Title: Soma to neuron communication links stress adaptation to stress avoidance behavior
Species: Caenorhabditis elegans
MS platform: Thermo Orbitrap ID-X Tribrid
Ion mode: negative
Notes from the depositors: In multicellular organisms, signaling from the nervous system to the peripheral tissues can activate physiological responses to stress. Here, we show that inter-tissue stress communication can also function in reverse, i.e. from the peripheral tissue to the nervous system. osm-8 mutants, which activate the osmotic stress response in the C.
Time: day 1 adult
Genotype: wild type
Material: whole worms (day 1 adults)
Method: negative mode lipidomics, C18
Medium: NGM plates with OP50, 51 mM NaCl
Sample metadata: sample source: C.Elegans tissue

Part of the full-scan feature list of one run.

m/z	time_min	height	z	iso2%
475.346	5.82	2.1e5	-	-
579.536	5.82	1.9e5	1	-
431.337	5.82	1.1e5	-	-
471.224	5.82	1.1e5	-	-
884.564	5.82	1.1e5	1	-
339.145	5.82	1.1e5	-	-
369.264	5.82	8.7e4	-	-
401.254	5.82	7.9e4	-	-
494.224	5.82	6.3e4	-	-
277.181	5.82	6.1e4	-	-
437.203	5.82	5.6e4	-	-
330.164	5.82	5.6e4	-	-
295.256	5.85	5.7e5	-	-
758.497	5.85	2.7e5	1	-
295.251	5.85	2.1e5	-	-
413.327	5.85	1.8e5	-	-
613.518	5.85	1.7e5	-	-
295.278	5.85	1.6e5	-	-
820.513	5.85	9.7e4	-	-
295.281	5.85	9.6e4	-	-
391.252	5.85	8.9e4	-	-
295.228	5.85	8.4e4	-	-
403.270	5.85	7.5e4	-	-
524.244	5.85	6.9e4	-	-
810.492	5.85	5.9e4	-	-
367.249	5.85	5.8e4	-	-
471.296	5.85	5.4e4	-	-
882.527	5.87	2.4e5	1	-
541.447	5.87	2.3e5	1	-
569.191	5.87	1.1e5	1	-
499.255	5.87	5.7e4	-	-
928.555	5.87	5.3e4	-	-
353.197	5.90	5.9e4	-	-
782.497	5.92	2.2e5	1	-
789.470	5.92	9.3e4	-	-
555.427	5.92	7.6e4	-	-
874.580	5.95	2.7e5	1	-
283.274	5.95	1.2e5	-	-
856.569	5.95	7.9e4	1	-
952.530	5.97	1.6e5	1	-
413.291	5.97	5.7e4	-	-
529.302	5.97	5.2e4	-	-
429.395	6.00	2.7e5	-	-
835.453	6.00	1.1e5	-	-
573.473	6.00	8.9e4	-	-
920.565	6.00	6.2e4	-	-
577.323	6.00	5.3e4	-	-
487.437	6.02	2.0e5	-	-
506.243	6.02	1.8e5	-	-
390.312	6.02	8.0e4	-	-
505.229	6.02	6.2e4	-	-
858.583	6.02	5.9e4	-	-
387.275	6.02	5.3e4	-	-
525.250	6.05	4.6e5	1	10
427.215	6.05	3.3e5	-	-
359.152	6.05	2.4e5	-	-
727.518	6.05	2.2e5	1	-
479.224	6.05	1.8e5	-	-
589.305	6.05	1.4e5	-	-
503.268	6.05	1.0e5	-	-
603.321	6.05	9.2e4	-	-
447.240	6.05	7.8e4	-	-
254.221	6.05	5.3e4	-	-
401.290	6.05	5.2e4	-	-
887.501	6.08	2.7e5	1	-
465.431	6.08	2.1e5	-	-
443.231	6.08	1.6e5	-	-
565.285	6.08	1.5e5	-	-
533.260	6.08	1.3e5	-	-
431.337	6.08	1.2e5	-	-
861.503	6.08	1.0e5	1	-
495.442	6.08	9.5e4	-	-
473.275	6.08	8.8e4	-	-
557.240	6.08	8.3e4	-	-
844.512	6.08	8.0e4	-	-
416.022	6.08	6.2e4	-	-
321.192	6.08	6.1e4	-	-
360.174	6.08	6.0e4	-	-
415.270	6.08	5.5e4	-	-
430.216	6.08	5.3e4	-	-
940.531	6.10	3.9e5	1	30
369.301	6.10	1.9e5	-	-
790.523	6.10	8.4e4	-	-
591.302	6.10	7.7e4	-	-
521.260	6.10	7.2e4	-	-
397.296	6.10	6.2e4	-	-
539.468	6.10	5.5e4	-	-
455.337	6.10	5.4e4	-	-
284.122	6.10	5.2e4	-	-
358.195	6.10	5.2e4	-	-
353.270	6.13	6.2e4	-	-
383.244	6.13	5.8e4	-	-
834.484	6.13	5.6e4	-	-
882.549	6.15	1.2e5	1	-
764.486	6.15	6.2e4	-	-
503.213	6.15	5.7e4	-	-
746.497	6.18	1.8e5	1	-
896.565	6.18	1.2e5	1	-
818.554	6.18	8.2e4	-	-
778.502	6.18	5.9e4	-	-
